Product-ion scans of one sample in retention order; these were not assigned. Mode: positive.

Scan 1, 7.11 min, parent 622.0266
{85.0683, 58}, {90.0621, 77}, {113.0613, 57}
{168.9435, 52}, {177.1194, 81}, {189.0416, 54}
{191.9576, 60}, {226.1471, 83}, {227.9212, 94}
{259.2278, 54}, {267.9500, 55}, {287.9432, 53}
{307.2138, 54}, {322.7214, 59}, {367.1982, 61}
{381.3345, 62}, {405.7611, 64}, {442.1712, 56}
{455.9789, 53}, {477.9903, 93}, {481.2791, 58}
{540.0068, 135}, {586.8518, 58}, {590.3693, 83}
{593.7053, 55}, {619.4382, 114}, {620.4069, 407}
{622.0311, 999}

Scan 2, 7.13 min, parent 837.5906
{101.0600, 18}, {103.0787, 15}, {163.1383, 18}
{228.1201, 37}, {231.2304, 12}, {241.1404, 16}
{290.0554, 13}, {310.1314, 14}, {350.8606, 13}
{413.3309, 14}, {425.0854, 13}, {438.2931, 15}
{514.8054, 13}, {543.4342, 18}, {561.3797, 13}
{583.3900, 13}, {685.2988, 16}, {688.9210, 18}
{711.5010, 15}, {716.5210, 16}, {754.5468, 15}
{833.5198, 18}, {833.8052, 12}, {834.0646, 15}
{834.6376, 18}, {835.1971, 13}, {835.5759, 52}
{837.5966, 999}

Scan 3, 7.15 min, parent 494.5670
{89.0607, 59}, {103.0754, 44}, {127.1406, 26}
{131.0750, 33}, {131.1117, 31}, {147.1069, 37}
{199.1461, 44}, {205.1398, 79}, {232.1205, 32}
{242.2918, 48}, {243.1796, 47}, {263.2341, 45}
{270.3093, 29}, {270.6965, 38}, {274.2446, 31}
{305.1578, 35}, {315.1843, 29}, {345.2379, 35}
{357.2924, 33}, {387.1653, 23}, {403.2314, 28}
{413.3272, 85}, {418.1721, 25}, {429.3758, 25}
{459.3215, 33}, {479.3841, 26}, {492.5484, 56}
{494.5667, 999}

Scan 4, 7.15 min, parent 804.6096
{133.0910, 146}, {161.1153, 50}, {177.1126, 225}
{178.1154, 62}, {219.1516, 59}, {221.1372, 81}
{265.1580, 100}, {309.2038, 83}, {391.1939, 57}
{397.7501, 44}, {419.2313, 66}, {503.3140, 42}
{509.9485, 73}, {548.6163, 42}, {552.3566, 45}
{588.2778, 48}, {591.3541, 61}, {592.3638, 85}
{621.3622, 62}, {623.6624, 46}, {629.4597, 50}
{740.4789, 72}, {782.5231, 54}, {786.7354, 86}
{802.4401, 64}, {802.5705, 90}, {803.0117, 65}
{804.6008, 999}

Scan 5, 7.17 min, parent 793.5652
{159.1011, 12}, {223.1406, 17}, {267.1578, 11}
{296.1847, 10}, {315.1876, 9}, {411.0766, 14}
{416.7253, 12}, {438.2329, 9}, {439.2819, 9}
{479.2699, 8}, {491.1885, 9}, {516.2986, 14}
{556.4172, 9}, {634.2189, 9}, {646.4384, 10}
{696.3796, 9}, {710.9551, 10}, {746.9742, 12}
{751.9664, 15}, {759.9743, 10}, {763.9156, 9}
{781.3787, 13}, {789.9685, 10}, {790.0169, 10}
{790.6203, 16}, {790.7801, 16}, {791.5381, 14}
{793.5636, 999}

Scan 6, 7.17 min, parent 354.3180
{85.0466, 185}, {90.0559, 161}, {99.0629, 189}
{101.0429, 146}, {103.0579, 177}, {129.0756, 54}
{131.0867, 116}, {132.0889, 146}, {135.0754, 132}
{167.0998, 175}, {169.1180, 107}, {181.0173, 143}
{185.0114, 285}, {189.0107, 105}, {200.0006, 180}
{203.0120, 107}, {272.2146, 120}, {294.1227, 75}
{295.2818, 137}, {301.2705, 137}, {311.1516, 103}
{313.2920, 518}, {315.8189, 54}, {331.3087, 451}
{332.3040, 285}, {349.1747, 93}, {352.3579, 68}
{354.3197, 999}

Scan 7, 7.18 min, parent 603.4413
{85.1046, 36}, {103.0768, 40}, {178.1099, 39}
{185.1879, 34}, {199.1677, 33}, {205.1416, 44}
{207.0228, 39}, {247.1938, 36}, {258.0660, 33}
{267.1744, 36}, {278.2856, 27}, {307.1385, 33}
{309.1464, 28}, {326.1328, 34}, {350.9283, 43}
{352.2285, 24}, {371.2321, 29}, {375.9994, 24}
{389.2245, 35}, {403.3035, 28}, {429.2824, 37}
{435.1997, 39}, {443.2431, 30}, {526.3369, 33}
{526.3937, 41}, {591.3821, 33}, {599.9010, 39}
{603.4449, 999}

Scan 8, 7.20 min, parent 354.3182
{91.0644, 130}, {99.0632, 130}, {113.0784, 168}
{118.0749, 95}, {121.1009, 73}, {127.0940, 95}
{147.0764, 93}, {172.9883, 121}, {200.0289, 108}
{213.0237, 76}, {231.0580, 128}, {266.2649, 73}
{295.2781, 66}, {297.2849, 86}, {312.1432, 100}
{313.2845, 344}, {314.2986, 86}, {317.2184, 90}
{320.0154, 109}, {331.3043, 612}, {332.2654, 86}
{332.2935, 72}, {336.3048, 98}, {354.3185, 999}

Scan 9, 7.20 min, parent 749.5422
{133.0889, 13}, {166.0797, 13}, {177.1112, 10}
{251.0899, 15}, {259.1731, 16}, {269.2235, 14}
{278.8143, 13}, {320.3232, 11}, {364.0249, 25}
{397.0839, 12}, {419.2166, 15}, {419.2789, 15}
{445.6875, 12}, {463.9137, 10}, {501.3586, 11}
{577.3492, 13}, {588.6243, 11}, {609.1147, 15}
{677.4329, 13}, {679.4952, 11}, {688.2212, 12}
{692.1611, 10}, {698.1481, 10}, {702.4393, 32}
{744.8278, 11}, {745.5862, 15}, {747.5152, 23}
{749.5366, 999}

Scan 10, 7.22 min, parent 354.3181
{90.0403, 79}, {90.0565, 116}, {99.0643, 277}
{101.0398, 88}, {113.0748, 91}, {119.0944, 149}
{129.0714, 116}, {131.0888, 135}, {168.1279, 129}
{206.1168, 81}, {211.1316, 120}, {226.1010, 97}
{228.1241, 123}, {248.2506, 126}, {253.2055, 110}
{257.1018, 163}, {266.2301, 41}, {294.2276, 32}
{295.2837, 90}, {311.2699, 67}, {313.2854, 200}
{331.3068, 396}, {334.9693, 21}, {349.3154, 88}
{352.3561, 58}, {354.3164, 999}

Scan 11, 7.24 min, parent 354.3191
{77.0001, 69}, {99.0590, 105}, {101.0408, 95}
{101.0735, 102}, {102.0452, 90}, {111.1163, 173}
{145.1063, 177}, {147.0800, 52}, {173.1340, 115}
{205.0232, 128}, {217.9219, 93}, {228.1095, 55}
{237.1069, 102}, {239.2121, 123}, {265.2422, 87}
{294.1866, 99}, {298.0515, 42}, {306.1051, 105}
{314.2951, 171}, {330.1628, 108}, {331.1945, 77}
{331.2953, 170}, {331.3328, 92}, {332.2978, 274}
{333.2919, 96}, {337.3026, 93}, {349.3064, 52}
{354.3139, 999}

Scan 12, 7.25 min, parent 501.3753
{125.1396, 44}, {127.1589, 25}, {128.1480, 21}
{153.0013, 24}, {158.8687, 24}, {177.1209, 21}
{183.9404, 18}, {187.1737, 19}, {199.1755, 30}
{227.1204, 16}, {228.1330, 32}, {229.2232, 34}
{233.0418, 27}, {235.1608, 20}, {243.2338, 26}
{261.1801, 21}, {283.2411, 23}, {286.2016, 18}
{302.0193, 20}, {310.3065, 30}, {345.2899, 20}
{413.1778, 22}, {417.2390, 16}, {454.0988, 30}
{463.3213, 25}, {498.8056, 23}, {499.3153, 52}
{501.3740, 999}

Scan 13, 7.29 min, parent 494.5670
{83.0852, 18}, {93.0675, 17}, {101.0572, 14}
{117.0933, 15}, {129.1279, 15}, {133.0826, 58}
{177.1160, 15}, {186.1904, 20}, {199.1223, 16}
{205.1351, 25}, {221.1418, 14}, {224.9756, 16}
{227.1675, 21}, {263.1887, 20}, {270.3171, 21}
{271.3218, 14}, {283.1750, 417}, {283.2235, 25}
{284.1821, 69}, {298.3401, 15}, {298.3694, 19}
{327.0238, 13}, {333.2021, 13}, {431.2701, 15}
{442.8112, 14}, {459.4003, 19}, {479.3920, 94}
{494.5626, 999}

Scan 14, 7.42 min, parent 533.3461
{164.9311, 16}, {199.0946, 16}, {207.1652, 13}
{209.0044, 19}, {215.0322, 17}, {228.1151, 56}
{253.1132, 19}, {263.1801, 13}, {287.2539, 18}
{325.2704, 21}, {327.1903, 19}, {333.1830, 15}
{342.0008, 17}, {378.2326, 17}, {383.3301, 21}
{390.2247, 13}, {410.1604, 13}, {437.3737, 16}
{461.2784, 19}, {473.2884, 17}, {476.2625, 13}
{530.8774, 17}, {531.3354, 15}, {531.3724, 46}
{533.3444, 999}

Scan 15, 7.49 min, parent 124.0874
{123.0926, 460}, {124.0869, 999}, {124.5808, 25}

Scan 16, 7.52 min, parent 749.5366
{111.0713, 20}, {133.0862, 15}, {177.1068, 13}
{214.2230, 19}, {216.2047, 16}, {222.1365, 16}
{228.1103, 16}, {241.2191, 16}, {341.2209, 22}
{363.2742, 14}, {366.2770, 13}, {367.2417, 17}
{369.3018, 14}, {388.7434, 17}, {444.3702, 14}
{506.2727, 13}, {517.3115, 27}, {524.4092, 14}
{546.6058, 15}, {627.8709, 13}, {703.5059, 15}
{709.0400, 14}, {713.4486, 16}, {746.5479, 13}
{746.6039, 35}, {747.1016, 16}, {747.5680, 14}
{749.5366, 999}

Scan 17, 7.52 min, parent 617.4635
{189.0123, 81}, {189.1116, 46}, {191.1219, 73}
{216.2038, 45}, {227.1233, 37}, {228.1687, 52}
{287.1458, 38}, {329.1748, 52}, {371.7831, 47}
{411.7251, 37}, {429.3172, 47}, {435.2182, 38}
{435.3585, 40}, {459.8523, 46}, {471.2513, 51}
{475.2331, 59}, {498.1437, 75}, {499.1462, 48}
{515.3658, 44}, {534.3685, 46}, {551.7204, 39}
{551.9891, 50}, {557.1720, 90}, {558.1624, 84}
{563.3815, 42}, {565.3826, 63}, {609.8564, 40}
{617.4613, 999}

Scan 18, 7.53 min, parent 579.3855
{145.1236, 53}, {161.1227, 53}, {206.1459, 35}
{239.0021, 27}, {241.1029, 39}, {273.1316, 38}
{285.2724, 28}, {293.2055, 41}, {317.1577, 26}
{326.3853, 34}, {331.2881, 35}, {367.2581, 40}
{385.3081, 44}, {405.9670, 30}, {430.2938, 32}
{445.2275, 45}, {461.7647, 45}, {475.3251, 46}
{478.9466, 29}, {549.3300, 29}, {549.3744, 30}
{558.6829, 56}, {576.3863, 54}, {577.3810, 95}
{579.3837, 999}

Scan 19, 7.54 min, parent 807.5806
{184.8908, 44}, {221.1367, 48}, {352.2572, 47}
{356.1233, 54}, {370.2644, 41}, {384.9671, 32}
{390.2255, 56}, {415.2397, 69}, {417.2503, 33}
{441.9206, 39}, {499.2333, 34}, {507.3085, 35}
{521.3324, 49}, {547.7833, 44}, {548.6180, 102}
{630.4210, 39}, {649.3159, 51}, {688.3439, 32}
{700.5542, 39}, {738.4608, 54}, {749.5406, 56}
{750.5480, 53}, {770.4285, 45}, {804.5090, 33}
{804.5558, 66}, {805.1633, 36}, {805.5710, 126}
{807.5776, 999}

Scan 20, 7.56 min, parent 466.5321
{133.0812, 16}, {136.1017, 32}, {194.9950, 38}
{199.0188, 35}, {214.2494, 8}, {223.1295, 35}
{223.1765, 21}, {273.2298, 8}, {281.0526, 28}
{298.3387, 108}, {299.3443, 30}, {300.9479, 18}
{316.2936, 36}, {409.3215, 27}, {415.2495, 22}
{424.2941, 40}, {447.3247, 38}, {449.4007, 20}
{465.0006, 23}, {466.5342, 999}

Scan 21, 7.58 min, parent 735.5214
{115.0738, 9}, {141.1279, 10}, {206.1479, 5}
{214.1248, 11}, {217.1950, 6}, {351.2380, 6}
{366.7719, 6}, {435.2186, 9}, {472.2658, 5}
{482.3690, 7}, {507.7543, 5}, {526.2107, 8}
{601.9301, 7}, {604.2803, 6}, {669.9611, 7}
{670.4988, 7}, {690.3950, 8}, {697.2932, 10}
{698.9018, 10}, {708.4437, 7}, {712.4041, 6}
{715.5236, 5}, {717.0811, 7}, {732.4927, 9}
{732.5692, 18}, {733.4413, 7}, {733.5065, 12}
{735.5195, 999}

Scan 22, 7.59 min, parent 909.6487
{228.1224, 24}, {252.0723, 19}, {322.0165, 27}
{349.1769, 22}, {361.1322, 22}, {414.2014, 19}
{453.7367, 23}, {511.9649, 25}, {531.3175, 20}
{536.1022, 22}, {574.2183, 17}, {606.9768, 18}
{615.5174, 20}, {627.3777, 18}, {672.4281, 21}
{692.4901, 21}, {695.4392, 18}, {708.4464, 27}
{721.4800, 13}, {735.5455, 18}, {837.9927, 18}
{854.7816, 28}, {879.1229, 24}, {891.0165, 16}
{905.6996, 15}, {906.5140, 18}, {907.5936, 32}
{909.6445, 999}

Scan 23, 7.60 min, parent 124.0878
{123.0941, 129}, {123.9675, 113}, {124.0355, 74}
{124.0879, 999}

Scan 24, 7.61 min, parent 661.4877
{89.0580, 16}, {133.0854, 19}, {161.0474, 17}
{217.0787, 15}, {221.1341, 17}, {231.1209, 14}
{232.1310, 38}, {240.0864, 20}, {251.8657, 16}
{289.2348, 22}, {309.1939, 16}, {313.3150, 21}
{332.2452, 16}, {338.3381, 16}, {344.2521, 15}
{353.2933, 15}, {376.1946, 22}, {377.2131, 16}
{419.2089, 15}, {451.3163, 17}, {458.2933, 17}
{462.2407, 22}, {489.3278, 20}, {569.3168, 17}
{633.7134, 18}, {635.4167, 16}, {659.9111, 26}
{661.4861, 999}

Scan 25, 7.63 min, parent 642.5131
{89.0618, 42}, {113.1326, 88}, {115.9631, 47}
{117.0908, 100}, {121.0143, 51}, {133.0829, 77}
{177.1145, 151}, {179.1193, 44}, {193.9075, 46}
{207.1643, 43}, {227.1265, 58}, {228.1248, 49}
{229.2179, 68}, {232.1255, 105}, {249.1696, 44}
{257.2442, 77}, {279.1801, 44}, {301.2704, 102}
{302.2732, 50}, {305.1535, 43}, {322.2410, 43}
{377.2295, 71}, {407.3425, 44}, {625.4921, 233}
{627.5021, 67}, {639.6400, 65}, {640.4326, 48}
{642.5122, 999}

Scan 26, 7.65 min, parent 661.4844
{99.0780, 14}, {117.0979, 10}, {124.0785, 12}
{177.1181, 13}, {177.1635, 10}, {247.1922, 8}
{257.1898, 8}, {259.2455, 8}, {327.2001, 8}
{330.8334, 13}, {339.2036, 8}, {356.1456, 7}
{361.3119, 8}, {381.1765, 9}, {381.2533, 10}
{389.2302, 8}, {397.3201, 8}, {404.8836, 8}
{421.0751, 8}, {531.3505, 11}, {551.3679, 7}
{606.3857, 8}, {606.8835, 11}, {617.1588, 8}
{629.9179, 9}, {630.4163, 8}, {658.5057, 10}
{661.4827, 999}

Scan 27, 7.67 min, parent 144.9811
{82.0665, 71}, {84.9664, 105}, {103.9591, 135}
{116.9698, 64}, {121.9649, 699}, {131.9628, 354}
{132.9685, 65}, {144.9810, 999}

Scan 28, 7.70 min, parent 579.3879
{89.0564, 58}, {95.0882, 57}, {144.0775, 82}
{147.1025, 100}, {188.0999, 82}, {211.1761, 60}
{214.1200, 62}, {221.1012, 91}, {221.1500, 68}
{229.2220, 65}, {259.2275, 61}, {298.3478, 86}
{299.2925, 61}, {343.9976, 58}, {355.7179, 61}
{357.3550, 59}, {360.2181, 79}, {441.3185, 57}
{450.3769, 66}, {476.3168, 59}, {477.3838, 60}
{490.3322, 59}, {541.3569, 72}, {573.3956, 61}
{576.3555, 82}, {576.3861, 91}, {576.4363, 59}
{579.3845, 999}

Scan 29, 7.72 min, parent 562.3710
{101.0586, 54}, {133.0837, 241}, {177.1087, 76}
{237.1181, 65}, {267.0608, 84}, {292.2963, 64}
{294.3128, 142}, {298.3502, 71}, {299.3481, 139}
{410.2234, 62}, {421.3884, 60}, {439.7510, 128}
{445.2300, 85}, {479.3500, 62}, {480.3443, 79}
{506.3409, 64}, {551.3857, 79}, {559.1356, 208}
{559.1567, 227}, {559.3310, 65}, {559.4176, 387}
{559.8947, 216}, {560.1397, 353}, {560.4219, 331}
{560.8529, 74}, {562.3736, 999}

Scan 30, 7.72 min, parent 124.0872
{123.0918, 141}, {124.0349, 172}, {124.0860, 999}

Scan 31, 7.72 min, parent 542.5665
{99.0801, 28}, {151.1492, 26}, {177.1087, 72}
{290.2790, 88}, {292.2935, 30}, {375.2181, 30}
{539.3602, 45}, {539.8705, 36}, {540.3532, 860}
{540.4328, 26}, {540.5303, 29}, {540.8550, 557}
{542.5632, 999}

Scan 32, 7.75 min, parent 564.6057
{105.0882, 24}, {111.1114, 25}, {117.0904, 35}
{214.1252, 26}, {265.2486, 35}, {265.2866, 19}
{277.9532, 18}, {283.2636, 35}, {296.3350, 31}
{298.3456, 54}, {299.0210, 25}, {301.2716, 25}
{313.3231, 25}, {347.1747, 27}, {350.3515, 30}
{358.9846, 20}, {365.2565, 25}, {368.2075, 19}
{487.3434, 21}, {524.3428, 20}, {547.5073, 20}
{561.3905, 35}, {561.8644, 20}, {562.3708, 33}
{562.4907, 27}, {562.5993, 73}, {562.8602, 26}
{564.6043, 999}

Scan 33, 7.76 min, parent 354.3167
{96.0342, 111}, {99.0619, 253}, {101.0407, 93}
{113.0772, 72}, {117.0776, 88}, {128.1525, 93}
{131.0877, 116}, {133.0855, 103}, {154.1021, 70}
{200.1533, 116}, {228.1140, 59}, {247.2035, 89}
{260.0460, 96}, {295.2640, 49}, {295.2897, 121}
{305.2657, 87}, {313.2899, 326}, {314.2987, 124}
{321.2032, 81}, {331.2998, 999}, {332.3031, 370}
{333.3902, 39}, {352.1833, 85}, {354.3198, 650}

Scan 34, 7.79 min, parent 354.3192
{89.0401, 76}, {97.0455, 55}, {99.0650, 298}
{101.0418, 57}, {111.1164, 56}, {131.0901, 116}
{132.0880, 89}, {135.0840, 68}, {141.1095, 61}
{159.0825, 55}, {171.0958, 47}, {174.1092, 105}
{208.1399, 82}, {228.1101, 79}, {253.2917, 47}
{266.2365, 44}, {295.2892, 133}, {296.2819, 73}
{313.2892, 260}, {314.3043, 51}, {319.2598, 52}
{331.3045, 371}, {332.2991, 162}, {333.3006, 105}
{336.3047, 90}, {338.3476, 53}, {349.3047, 63}
{354.3162, 999}

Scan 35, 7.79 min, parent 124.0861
{123.0905, 114}, {124.0406, 172}, {124.0857, 999}

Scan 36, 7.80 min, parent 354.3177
{97.0544, 82}, {99.0630, 61}, {102.0437, 66}
{111.0629, 51}, {113.0773, 152}, {132.0758, 56}
{135.0842, 52}, {210.2013, 87}, {228.1218, 41}
{241.2037, 34}, {242.1898, 30}, {254.2420, 34}
{264.0487, 66}, {280.0703, 60}, {293.2182, 49}
{295.2794, 48}, {301.0353, 58}, {313.2719, 60}
{331.2388, 64}, {331.3008, 669}, {332.2685, 32}
{332.3018, 111}, {332.3225, 79}, {336.3077, 69}
{352.1826, 43}, {352.3290, 65}, {352.3610, 43}
{354.3145, 999}

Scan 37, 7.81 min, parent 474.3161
{102.0669, 264}, {103.0740, 229}, {125.1273, 291}
{154.1770, 41}, {193.1360, 174}, {198.0210, 155}
{199.1252, 223}, {217.1576, 188}, {219.1628, 142}
{228.1213, 346}, {246.1458, 242}, {252.9275, 218}
{263.2244, 191}, {323.2269, 136}, {357.2007, 218}
{410.3545, 136}, {417.3944, 139}, {420.2425, 131}
{421.2430, 188}, {432.1367, 169}, {434.1826, 155}
{454.8843, 44}, {463.3349, 150}, {472.3672, 457}
{474.3119, 999}

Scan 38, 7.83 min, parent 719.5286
{112.0199, 11}, {131.1023, 10}, {133.0838, 10}
{204.9855, 13}, {236.9821, 8}, {263.2367, 10}
{270.8369, 9}, {344.0320, 8}, {354.2014, 9}
{471.3314, 7}, {498.3615, 16}, {511.3494, 7}
{517.3791, 9}, {527.3972, 8}, {573.3648, 9}
{586.4411, 9}, {651.6701, 10}, {674.0022, 9}
{678.9844, 9}, {682.3069, 6}, {711.4420, 7}
{715.3960, 5}, {716.5305, 22}, {716.9717, 11}
{717.0223, 8}, {717.4676, 17}, {717.5422, 12}
{719.5280, 999}

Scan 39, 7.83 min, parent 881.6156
{291.2195, 53}, {368.0789, 30}, {391.3171, 45}
{434.7037, 48}, {479.9620, 41}, {502.0555, 48}
{503.3109, 31}, {510.0037, 28}, {547.3704, 52}
{549.6401, 60}, {573.6436, 60}, {597.0299, 25}
{641.0644, 53}, {642.4246, 27}, {676.6027, 40}
{721.5222, 43}, {731.5227, 25}, {773.0408, 72}
{782.0745, 57}, {798.6899, 29}, {815.4500, 58}
{822.5881, 39}, {833.5927, 30}, {843.0242, 38}
{877.0947, 46}, {878.6730, 82}, {879.6225, 74}
{881.6199, 999}

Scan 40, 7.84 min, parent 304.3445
{80.9462, 356}, {82.9438, 74}, {114.0603, 248}
{223.8771, 300}, {245.8840, 313}, {267.8943, 317}
{302.1311, 365}, {304.3439, 999}

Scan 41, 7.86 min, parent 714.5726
{89.0588, 137}, {97.1039, 192}, {113.1321, 175}
{185.1982, 187}, {206.1417, 200}, {229.2110, 131}
{235.9805, 144}, {267.1820, 288}, {301.1559, 147}
{315.1935, 129}, {441.2221, 157}, {447.2994, 134}
{457.2260, 114}, {493.3387, 202}, {494.3164, 142}
{497.3317, 114}, {564.6099, 134}, {617.4218, 142}
{624.6027, 131}, {640.4172, 245}, {662.5391, 111}
{670.4837, 149}, {675.9816, 152}, {694.9000, 223}
{701.4730, 159}, {712.4842, 215}, {712.9873, 200}
{714.5630, 999}

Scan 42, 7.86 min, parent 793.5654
{184.0686, 17}, {185.0827, 18}, {198.8645, 15}
{242.1832, 12}, {315.2270, 14}, {319.2072, 16}
{393.1915, 11}, {419.7623, 16}, {423.1940, 14}
{443.3857, 10}, {445.2668, 12}, {453.3442, 11}
{490.2965, 15}, {560.9482, 10}, {561.3458, 14}
{579.3861, 12}, {592.4243, 18}, {603.4095, 10}
{613.1995, 14}, {664.0201, 12}, {666.9257, 10}
{693.3510, 18}, {698.3620, 14}, {731.4543, 11}
{790.6351, 17}, {791.4630, 18}, {791.9997, 13}
{793.5661, 999}

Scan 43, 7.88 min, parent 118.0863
{110.0024, 196}, {118.0853, 999}

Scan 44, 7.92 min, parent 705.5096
{115.1159, 54}, {135.1148, 24}, {169.0251, 40}
{176.1421, 41}, {184.0731, 33}, {241.2118, 20}
{287.0325, 28}, {338.0041, 30}, {342.7834, 38}
{345.2101, 27}, {355.0862, 22}, {373.0879, 21}
{374.2585, 16}, {397.3008, 28}, {405.9335, 24}
{417.2501, 17}, {443.0528, 41}, {481.6917, 14}
{485.2796, 22}, {503.2951, 19}, {504.3714, 29}
{562.3763, 30}, {630.4468, 15}, {685.0134, 18}
{702.5032, 21}, {703.5023, 22}, {703.7192, 40}
{705.5082, 999}

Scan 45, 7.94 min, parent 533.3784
{165.8697, 26}, {185.1909, 30}, {194.8753, 21}
{241.1411, 29}, {243.0373, 22}, {272.2043, 43}
{279.2368, 63}, {284.3368, 27}, {290.7333, 41}
{313.1985, 70}, {334.9392, 24}, {343.2246, 24}
{343.8638, 24}, {363.3068, 31}, {388.0600, 25}
{391.3208, 24}, {408.2573, 29}, {417.2479, 34}
{429.0611, 25}, {447.2730, 72}, {463.9351, 38}
{494.2119, 23}, {530.4138, 57}, {531.3583, 29}
{531.4355, 29}, {531.5704, 23}, {531.8555, 41}
{533.3809, 999}

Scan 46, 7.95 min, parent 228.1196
{189.1099, 999}, {211.1244, 862}

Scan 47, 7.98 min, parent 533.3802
{197.0776, 61}, {228.1213, 45}, {249.2621, 70}
{254.2448, 72}, {265.0002, 42}, {284.3272, 134}
{286.8487, 43}, {291.1074, 48}, {315.1747, 59}
{324.3221, 81}, {364.0143, 41}, {367.2016, 43}
{389.1057, 44}, {395.2530, 42}, {401.0339, 42}
{408.7666, 37}, {417.2474, 43}, {441.3091, 33}
{475.3523, 40}, {489.2981, 43}, {494.3157, 46}
{495.3401, 45}, {521.9227, 57}, {530.4050, 208}
{531.2850, 44}, {531.3284, 62}, {531.3977, 61}
{533.3774, 999}

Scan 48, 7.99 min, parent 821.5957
{87.0789, 36}, {241.9335, 21}, {282.2729, 28}
{284.9254, 21}, {356.9619, 13}, {389.2480, 23}
{393.7986, 47}, {451.3500, 17}, {459.2901, 20}
{471.3369, 42}, {493.3756, 18}, {514.8773, 15}
{540.6813, 12}, {541.6085, 24}, {576.5922, 14}
{586.4332, 16}, {621.3903, 41}, {627.2299, 20}
{657.3491, 32}, {695.3785, 36}, {715.4666, 29}
{746.5306, 25}, {779.9964, 32}, {780.2196, 16}
{785.2224, 13}, {818.5557, 20}, {819.5868, 14}
{821.5963, 999}

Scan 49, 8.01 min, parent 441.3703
{109.0998, 487}, {111.1178, 571}, {133.1019, 473}
{136.0802, 739}, {181.1224, 370}, {187.1435, 91}
{189.1625, 739}, {203.1813, 766}, {215.1784, 461}
{218.2027, 480}, {226.1158, 500}, {228.1139, 337}
{235.2030, 493}, {244.1820, 435}, {259.2058, 363}
{273.2906, 584}, {339.2688, 649}, {423.3532, 396}
{424.3673, 506}, {439.5101, 999}

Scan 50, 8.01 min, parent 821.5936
{171.0998, 63}, {178.1187, 79}, {216.0961, 72}
{228.1179, 46}, {247.8681, 48}, {302.1360, 35}
{350.7778, 36}, {357.2332, 37}, {363.2780, 34}
{383.1958, 38}, {400.7259, 27}, {478.6599, 33}
{489.2927, 42}, {507.2747, 27}, {513.3434, 45}
{554.3564, 51}, {564.3480, 74}, {569.3699, 47}
{605.4142, 28}, {623.2021, 35}, {695.3736, 37}
{695.4496, 27}, {703.3176, 24}, {704.5819, 33}
{729.4483, 47}, {777.8127, 41}, {794.5420, 62}
{821.5973, 999}

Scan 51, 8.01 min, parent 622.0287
{181.0597, 51}, {227.1982, 40}, {227.9245, 58}
{228.1192, 55}, {229.9186, 58}, {232.9174, 48}
{248.9266, 51}, {249.9276, 44}, {272.9331, 56}
{290.9227, 42}, {291.9381, 41}, {292.8068, 46}
{333.9463, 40}, {351.9585, 101}, {371.1649, 62}
{415.9756, 59}, {420.8994, 45}, {455.9939, 40}
{540.0004, 46}, {559.0204, 41}, {563.4479, 57}
{589.1058, 46}, {596.7165, 52}, {619.4113, 170}
{619.4655, 38}, {619.9150, 98}, {619.9519, 82}
{622.0283, 999}

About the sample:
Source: Homo sapiens
Acquired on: maXis
Preparation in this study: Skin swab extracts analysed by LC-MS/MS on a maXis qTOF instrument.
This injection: material: skin swab extract
Project: skin swabs
